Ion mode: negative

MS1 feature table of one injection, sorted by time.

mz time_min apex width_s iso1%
835.983 1.64 1.7e1 4 -
1182.957 1.64 1.3e1 7 -
1228.016 1.64 1.2e1 3 -
118.011 1.64 9.1e0 5 -
638.097 1.65 3.7e1 9 -
1250.181 1.65 1.6e1 4 -
920.829 1.65 1.3e1 3 -
429.948 1.65 9.7e0 5 -
878.946 1.65 9.1e0 7 -
1526.993 1.66 2.6e1 8 -
163.060 1.66 2.2e1 10 -
242.004 1.66 1.6e1 5 -
164.966 1.66 1.3e1 4 -
1138.013 1.67 5.0e1 11 71
1136.995 1.67 4.5e1 4 -
852.945 1.67 3.1e1 7 -
1528.999 1.67 3.0e1 13 53
145.049 1.67 2.6e1 6 -
608.887 1.67 2.1e1 4 -
162.989 1.67 2.0e1 6 -
876.955 1.67 1.3e1 5 -
128.033 1.67 7.1e0 3 -
851.939 1.67 3.2e1 6 -
359.773 1.67 2.8e1 12 -
721.046 1.67 2.4e1 4 -
1209.982 1.67 2.4e1 3 -
778.984 1.67 2.2e1 7 -
552.042 1.67 1.1e1 3 -
1488.040 1.68 3.2e1 7 -
1491.059 1.68 3.2e1 7 -
359.619 1.68 1.9e1 6 -
247.835 1.68 1.9e1 4 -
814.029 1.68 1.3e1 4 -
1101.042 1.69 4.4e1 3 107
661.059 1.69 3.4e1 13 -
734.089 1.69 2.6e1 6 -
1459.081 1.69 2.3e1 4 -
1226.993 1.69 2.0e1 6 -
1078.079 1.69 1.7e1 4 -
164.962 1.69 1.3e1 5 -
359.227 1.70 4.5e1 10 -
1127.018 1.70 4.2e1 9 -
1098.069 1.70 4.0e1 8 -
116.928 1.70 3.4e1 23 -
531.955 1.70 1.3e1 3 -
1062.973 1.70 1.3e1 4 -
888.978 1.70 9.1e0 5 -
518.939 1.70 7.6e0 4 -
260.019 1.71 3.4e1 4 -
345.910 1.71 3.4e1 4 -
357.142 1.71 2.7e1 4 -
359.388 1.71 2.2e1 9 -
762.116 1.71 2.0e1 3 -
1153.991 1.71 1.9e1 4 -
760.982 1.71 1.9e1 3 -
510.889 1.71 1.2e1 4 -
117.022 1.71 1.1e1 4 -
870.950 1.72 3.7e1 3 -
807.944 1.72 2.3e1 3 -
840.908 1.72 1.9e1 6 -
390.004 1.72 1.2e1 4 -
921.863 1.72 1.1e1 5 -
266.892 1.73 4.7e1 5 -
1115.048 1.73 3.7e1 3 -
528.959 1.73 3.2e1 6 -
760.005 1.73 2.0e1 4 -
483.918 1.73 1.6e1 4 -
1513.041 1.73 9.1e0 3 -
721.058 1.73 8.9e0 3 -
410.940 1.73 4.1e1 7 -
168.892 1.73 2.2e1 4 -
1152.990 1.73 1.7e1 3 -
1330.209 1.73 1.2e1 6 -
115.005 1.73 9.1e0 7 -
775.972 1.74 1.8e1 6 -
509.909 1.74 1.6e1 4 -
246.855 1.74 9.1e0 4 -
400.001 1.75 1.9e1 5 -
330.988 1.75 1.8e1 5 -
458.942 1.75 1.5e1 4 -
428.949 1.76 4.7e1 8 -
345.917 1.76 3.8e1 3 -
457.949 1.76 3.3e1 5 -
399.993 1.76 2.2e1 5 -
452.945 1.76 2.1e1 8 -
209.890 1.76 9.1e0 5 -
137.007 1.77 4.5e1 21 -
913.271 1.77 1.9e1 4 -
565.042 1.78 2.8e1 7 -
226.881 1.78 1.6e1 3 -
1075.320 1.78 2.4e1 3 -
152.893 1.79 2.2e1 6 -
103.923 1.79 1.3e1 5 -
632.182 1.79 7.1e0 3 -
128.036 1.80 2.3e1 8 -
520.061 1.80 2.0e1 5 -
928.264 1.82 7.1e0 2 -
363.047 1.82 4.9e0 4 -
137.010 1.84 4.6e1 20 -
362.012 1.84 1.5e1 4 -
565.051 1.84 2.2e1 5 -
102.949 1.84 1.2e1 5 -
620.025 1.85 1.7e1 5 -
133.032 1.85 5.1e0 3 -
134.982 1.85 4.1e0 5 -
619.031 1.86 1.5e1 3 -
352.010 1.87 4.1e1 4 -
309.115 1.87 2.3e1 5 -
378.021 1.88 2.2e1 3 -
765.005 1.88 1.4e1 4 -
274.984 1.88 1.0e1 3 -
799.968 1.89 1.0e1 5 -
686.024 1.89 7.1e0 3 -
650.100 1.89 4.8e1 5 -
651.095 1.89 4.0e1 4 -
482.098 1.89 3.8e1 4 -
593.125 1.89 3.4e1 3 -
669.187 1.89 2.8e1 4 -
150.042 1.89 2.4e1 3 -
718.992 1.89 1.8e1 4 -
713.075 1.89 1.7e1 4 -
926.049 1.89 9.1e0 3 -
143.039 1.89 5.1e0 9 -
590.026 1.89 3.0e0 4 -
119.047 1.90 8.6e0 5 -
172.955 1.91 1.8e1 4 -
404.067 1.92 4.4e1 3 -
1059.314 1.92 2.8e1 3 -
1060.341 1.92 1.2e1 4 -
142.047 1.93 7.1e0 3 -
520.073 1.94 4.3e1 4 -
156.892 1.94 6.2e0 4 -
1309.377 1.94 5.4e0 4 -
116.927 1.95 3.4e1 15 -
149.049 1.95 5.1e0 4 -
183.015 1.95 1.8e1 6 -
152.896 1.95 1.2e1 3 -
186.022 1.96 2.0e1 3 -
120.996 1.96 4.1e0 6 -
130.087 1.97 3.6e1 2 -
685.182 1.97 2.4e1 2 -
698.090 1.97 1.9e1 2 -
620.021 1.98 1.5e1 5 -
618.962 1.98 4.1e0 5 -
1059.334 1.99 3.6e1 4 -
134.863 2.00 1.4e1 5 -
134.989 2.00 7.5e0 4 -
113.024 2.00 6.1e0 6 -
490.065 2.00 2.4e1 4 -
1241.356 2.00 6.1e0 5 -
520.078 2.01 4.8e1 6 -
565.047 2.01 1.5e1 6 -
1385.420 2.01 8.1e0 3 -
179.062 2.01 8.1e0 4 -
173.870 2.01 7.1e0 8 -
593.097 2.02 4.1e0 5 -
306.077 2.03 2.5e1 4 -
1007.279 2.03 2.0e1 5 -
102.946 2.03 1.7e1 12 -
101.024 2.03 3.0e0 3 -
359.022 2.04 3.7e1 5 -
152.896 2.04 1.4e1 3 -
162.054 2.04 1.2e1 3 -
138.018 2.05 2.1e1 2 -
133.049 2.05 1.8e1 2 -
582.159 2.05 8.1e0 6 -
115.917 2.06 7.9e0 3 -
128.039 2.06 5.5e0 5 -
101.942 2.06 4.1e0 8 -
1191.367 2.06 4.0e1 4 48
565.062 2.06 1.3e1 4 -
145.934 2.06 1.1e1 3 -
103.920 2.06 1.0e1 3 -
635.102 2.06 9.1e0 4 -
272.103 2.06 8.1e0 7 -
503.150 2.06 5.6e0 6 -
130.087 2.07 3.1e1 5 -
762.011 2.07 6.1e0 5 -
614.149 2.08 1.3e1 7 -
113.030 2.08 5.1e0 5 -
1079.330 2.09 1.6e1 5 -
620.003 2.09 1.3e1 5 -
479.041 2.09 9.1e0 7 -
329.080 2.10 5.2e0 3 -
494.077 2.11 1.1e1 3 -
1232.851 2.11 1.1e1 4 -
1325.445 2.11 1.4e1 3 -
612.149 2.12 4.2e1 3 -
183.011 2.12 1.4e1 5 -
206.980 2.12 1.1e1 4 -
162.987 2.12 7.1e0 5 -
661.188 2.13 1.7e1 4 -
1386.436 2.13 9.1e0 6 -
159.892 2.14 7.1e0 6 -
160.892 2.15 6.1e0 5 -
777.223 2.17 2.5e1 4 -
178.983 2.17 8.1e0 4 -
262.860 2.17 5.1e0 4 -
103.923 2.18 6.1e0 6 -
116.928 2.19 3.7e1 36 -
664.069 2.20 1.4e1 3 -
304.074 2.22 2.9e1 4 -
565.041 2.22 1.5e1 5 -
113.024 2.22 1.4e1 6 -
102.944 2.22 1.3e1 5 -
456.943 2.22 1.0e1 2 -
101.024 2.22 1.4e1 3 -
141.021 2.23 2.2e1 3 -
612.147 2.24 3.6e1 6 -
408.038 2.24 2.2e1 5 -
137.008 2.25 5.0e1 17 -
581.139 2.25 4.6e1 3 -
352.001 2.25 2.0e1 3 -
102.949 2.25 1.4e1 5 -
616.123 2.25 8.1e0 5 -
117.933 2.25 6.1e0 4 -
509.060 2.26 2.8e1 3 -
478.960 2.26 1.9e1 5 -
413.996 2.27 3.3e1 6 -
183.016 2.27 1.4e1 7 -
387.976 2.28 2.4e1 4 -
721.066 2.28 7.1e0 3 -
1017.172 2.29 1.2e1 3 -
259.014 2.30 2.6e1 4 -
466.975 2.30 1.7e1 5 -
152.895 2.30 1.6e1 6 -
592.030 2.31 1.1e1 4 -
349.059 2.33 6.1e0 4 -
114.940 2.34 5.1e0 4 -
156.889 2.36 1.0e1 5 -
146.939 2.36 9.1e0 8 -
341.091 2.37 3.8e1 5 -
348.091 2.37 1.0e1 7 -
403.053 2.38 1.1e1 3 -
162.981 2.38 8.1e0 5 -
103.922 2.39 9.2e0 8 -
101.936 2.39 4.1e0 4 -
119.050 2.40 2.5e1 4 -
225.062 2.41 3.7e1 3 -
367.070 2.42 4.8e1 4 -
283.052 2.42 1.9e1 3 -
191.035 2.43 3.0e1 2 -
444.115 2.43 1.1e1 4 -
466.983 2.43 9.1e0 5 -
510.091 2.43 8.1e0 4 -
385.108 2.44 2.7e1 3 -
643.101 2.44 1.6e1 4 -
357.079 2.45 2.1e1 7 -
137.009 2.46 4.5e1 12 -
101.023 2.46 2.9e1 3 -
508.091 2.46 2.8e1 4 -
113.024 2.46 2.8e1 2 -
373.040 2.47 2.3e1 3 -
612.146 2.49 1.9e1 10 -
117.929 2.49 8.1e0 6 -
566.058 2.50 1.3e1 4 -
467.116 2.51 3.5e1 3 -
162.982 2.51 9.1e0 4 -
113.028 2.51 5.1e0 3 -
102.948 2.52 1.4e1 10 -
115.922 2.52 1.2e1 12 -
611.138 2.54 4.5e1 8 -
125.021 2.54 2.2e1 5 -
306.081 2.54 1.0e1 5 -
122.024 2.57 3.2e1 4 -
183.014 2.57 1.3e1 4 -
103.920 2.58 1.1e1 12 -
493.012 2.60 2.3e1 3 -
481.038 2.60 2.1e1 3 -
565.045 2.60 1.1e1 4 -
487.943 2.60 6.1e0 4 -
114.057 2.60 1.0e1 3 -
363.164 2.60 5.1e0 5 -
183.010 2.61 1.5e1 4 -
432.120 2.62 2.2e1 3 -
152.896 2.62 1.2e1 11 -
325.107 2.62 4.1e0 4 -
179.039 2.63 1.4e1 2 -
156.072 2.63 9.5e0 4 -
484.097 2.64 9.1e0 5 -
190.931 2.64 7.1e0 4 -
114.054 2.66 2.5e1 3 -
358.031 2.67 4.6e1 5 -
501.180 2.68 1.8e1 3 -
467.017 2.68 1.3e1 3 -
101.021 2.68 6.1e0 4 -
360.014 2.69 6.3e0 4 -
520.053 2.71 1.6e1 3 -
137.008 2.71 5.0e1 9 -
102.946 2.73 1.6e1 7 -
484.138 2.75 1.5e1 3 -
1050.302 2.75 1.0e1 3 -
759.165 2.75 4.1e0 3 -
121.028 2.76 3.4e1 4 -
433.047 2.76 1.3e1 4 -
420.030 2.76 1.0e1 2 -
419.015 2.77 4.1e1 3 -
139.061 2.77 1.8e1 3 -
332.011 2.77 1.3e1 2 -
247.931 2.77 8.2e0 4 -
156.892 2.78 5.1e0 6 -
385.073 2.79 3.1e1 3 -
134.982 2.79 6.1e0 5 -
112.983 2.82 5.1e0 4 -
114.945 2.82 1.0e1 2 -
592.918 2.82 4.1e0 3 -
359.016 2.83 3.7e1 4 -
383.942 2.83 3.1e1 2 -
183.011 2.83 1.8e1 4 -
100.933 2.84 6.6e0 6 -
137.008 2.85 4.6e1 15 -
791.101 2.85 2.2e1 3 -
406.061 2.85 5.0e0 5 -
533.142 2.86 4.5e1 4 -
137.010 2.86 4.4e1 11 -
359.094 2.87 4.9e1 3 -
414.086 2.87 4.4e1 4 -
354.090 2.87 2.8e1 4 -
117.929 2.87 8.1e0 6 -
477.076 2.87 7.1e0 6 -
197.046 2.88 4.9e1 3 -
727.179 2.88 1.3e1 3 -
693.948 2.88 7.1e0 4 -
600.076 2.91 3.8e1 2 -
103.920 2.91 1.1e1 12 -
359.024 2.91 8.1e0 3 -
556.076 2.93 2.1e1 3 -
643.127 2.93 8.1e0 3 -
162.892 2.93 7.1e0 3 -
121.028 2.93 1.7e1 4 -
463.048 2.94 4.7e1 3 -
173.868 2.94 1.0e1 5 -
159.888 2.94 6.1e0 5 -
359.042 2.95 5.1e0 4 -
146.943 2.96 1.4e1 7 -
388.057 2.97 3.3e1 3 -
183.015 2.97 1.4e1 7 -
825.150 2.98 8.6e0 4 -
432.001 2.99 3.9e1 2 -
358.025 2.99 4.3e1 13 21
117.931 2.99 1.8e1 4 -
219.008 2.99 1.2e1 4 -
157.964 2.99 8.0e0 4 -
305.011 2.99 4.1e0 5 -
121.024 3.00 1.1e1 9 -
102.950 3.03 1.8e1 20 -
612.129 3.03 6.1e0 7 -
385.109 3.05 2.2e1 5 -
173.869 3.05 8.1e0 6 -
137.011 3.07 4.5e1 4 -
611.141 3.07 2.6e1 7 -
371.098 3.08 2.1e1 5 -
609.092 3.08 6.1e0 4 -
102.950 3.09 2.0e1 8 -
103.916 3.09 1.0e1 7 -
100.937 3.10 5.0e0 4 -
183.011 3.10 1.5e1 5 -
137.008 3.12 4.1e1 6 -
272.084 3.12 2.3e1 2 -
146.934 3.13 1.0e1 6 -
443.049 3.14 1.8e1 3 -
178.975 3.14 9.1e0 5 -
533.140 3.15 1.3e1 5 -
145.929 3.15 8.1e0 4 -
422.047 3.15 3.6e1 3 -
100.929 3.15 5.1e0 5 -
105.034 3.16 1.8e1 3 -
101.025 3.17 1.3e1 2 -
341.086 3.17 9.1e0 4 -
115.918 3.18 9.1e0 10 -
627.044 3.21 2.4e1 2 -
609.084 3.21 1.6e1 4 -
108.021 3.21 4.4e1 3 -
109.029 3.21 3.8e1 2 -
455.911 3.21 1.4e1 3 -
384.001 3.21 1.2e1 4 -
611.134 3.22 1.9e1 7 -
655.123 3.22 1.0e1 3 -
491.974 3.22 4.1e0 4 -
179.037 3.23 2.2e1 4 -
476.005 3.23 1.4e1 3 -
103.916 3.26 8.1e0 4 -
117.928 3.26 7.1e0 5 -
121.033 3.26 4.1e0 5 -
502.049 3.27 1.8e1 3 -
486.041 3.28 3.7e1 3 -
118.994 3.29 5.1e0 5 -
713.219 3.31 5.0e1 3 -
553.175 3.31 3.6e1 2 -
112.987 3.31 6.1e0 5 -
137.009 3.32 4.7e1 8 -
519.145 3.32 4.1e1 3 -
134.986 3.32 1.1e1 4 -
103.923 3.32 1.0e1 5 -
146.937 3.33 1.3e1 5 -
581.184 3.34 3.5e1 3 -
471.025 3.35 4.4e1 3 -
534.070 3.37 3.7e1 4 -
115.921 3.38 3.1e1 4 -
562.066 3.38 3.0e1 3 -
